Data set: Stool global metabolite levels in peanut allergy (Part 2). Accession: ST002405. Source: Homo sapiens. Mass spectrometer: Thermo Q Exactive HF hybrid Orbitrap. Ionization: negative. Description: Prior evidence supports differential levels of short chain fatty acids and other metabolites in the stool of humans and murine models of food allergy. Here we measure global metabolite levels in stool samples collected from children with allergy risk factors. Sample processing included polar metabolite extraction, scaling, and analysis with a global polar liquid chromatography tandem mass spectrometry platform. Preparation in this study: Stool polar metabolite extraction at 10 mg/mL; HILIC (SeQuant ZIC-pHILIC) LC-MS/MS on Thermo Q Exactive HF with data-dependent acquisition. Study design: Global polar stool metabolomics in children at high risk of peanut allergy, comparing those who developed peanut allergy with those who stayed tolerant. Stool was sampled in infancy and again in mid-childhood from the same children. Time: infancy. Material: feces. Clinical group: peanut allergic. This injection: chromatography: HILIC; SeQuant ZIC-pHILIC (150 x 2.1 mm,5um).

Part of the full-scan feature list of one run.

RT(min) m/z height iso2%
10.69 175.102 6.9e4 -
10.69 117.055 6.8e4 -
10.69 282.011 5.7e4 -
10.69 677.215 5.3e4 -
10.69 135.066 4.5e4 -
10.71 435.060 1.9e5 -
10.71 143.107 1.9e5 -
10.71 258.062 1.3e5 -
10.71 144.066 1.0e5 -
10.71 71.013 9.5e4 -
10.71 215.056 9.3e4 -
10.71 171.139 9.3e4 -
10.71 115.076 8.2e4 -
10.71 121.050 6.8e4 -
10.71 165.015 6.7e4 -
10.71 90.027 5.7e4 -
10.71 117.018 5.0e4 -
10.71 166.005 4.3e4 -
10.73 188.056 2.3e5 -
10.73 141.019 1.0e5 -
10.73 101.060 6.9e4 -
10.73 145.061 6.2e4 -
10.73 96.975 4.6e4 -
10.73 257.114 4.2e4 -
10.73 401.109 4.2e4 -
10.73 181.050 4.2e4 -
10.75 407.096 1.1e5 -
10.75 175.102 9.2e4 -
10.75 150.513 9.0e4 -
10.75 217.528 8.7e4 -
10.75 351.093 6.7e4 -
10.75 399.114 5.7e4 -
10.75 303.072 5.1e4 -
10.75 346.107 4.5e4 -
10.77 193.035 2.8e5 -
10.77 90.970 1.9e5 -
10.77 375.114 1.9e5 -
10.77 143.107 1.6e5 -
10.77 411.095 1.4e5 -
10.77 207.033 1.4e5 -
10.77 477.146 9.9e4 -
10.77 220.082 9.3e4 -
10.77 313.114 7.1e4 -
10.77 95.979 6.9e4 -
10.77 306.107 6.9e4 -
10.77 145.050 6.8e4 -
10.77 248.114 6.0e4 -
10.77 283.103 6.0e4 -
10.77 89.038 5.6e4 -
10.77 302.034 5.5e4 -
10.77 417.125 5.5e4 -
10.80 138.019 1.5e5 -
10.80 206.067 1.4e5 -
10.80 447.135 1.1e5 -
10.82 71.013 2.0e5 -
10.82 281.027 9.5e4 -
10.82 231.051 9.1e4 -
10.82 286.050 8.6e4 -
10.82 321.082 8.3e4 -
10.82 231.098 7.2e4 -
10.82 175.018 5.0e4 -
10.82 278.088 4.5e4 -
10.82 231.087 4.2e4 -
10.85 144.975 3.0e5 -
10.85 300.057 2.0e5 -
10.85 361.099 1.6e5 -
10.85 327.130 1.5e5 -
10.85 229.035 1.4e5 -
10.85 369.084 1.4e5 -
10.85 370.032 1.2e5 -
10.85 144.066 1.0e5 -
10.85 234.098 8.0e4 -
10.85 185.045 7.0e4 -
10.85 356.120 6.4e4 -
10.85 205.071 6.3e4 -
10.85 367.088 6.3e4 -
10.85 475.130 5.7e4 -
10.85 265.056 5.6e4 -
10.85 401.094 5.5e4 -
10.85 89.008 5.3e4 -
10.85 297.083 5.2e4 -
10.85 423.115 4.6e4 -
10.87 245.030 2.1e5 -
10.87 383.047 1.8e5 -
10.87 195.003 1.7e5 -
10.87 190.973 1.3e5 -
10.87 191.068 1.3e5 -
10.87 143.071 9.9e4 -
10.87 293.099 9.8e4 -
10.87 181.071 7.6e4 -
10.87 129.055 5.6e4 -
10.87 293.052 5.3e4 -
10.87 245.067 5.1e4 -
10.87 371.082 4.5e4 -
10.89 195.100 2.5e5 -
10.89 85.028 2.0e5 -
10.89 405.125 7.6e4 -
10.89 383.100 6.6e4 -
10.89 74.024 4.8e4 -
10.89 202.033 4.7e4 -
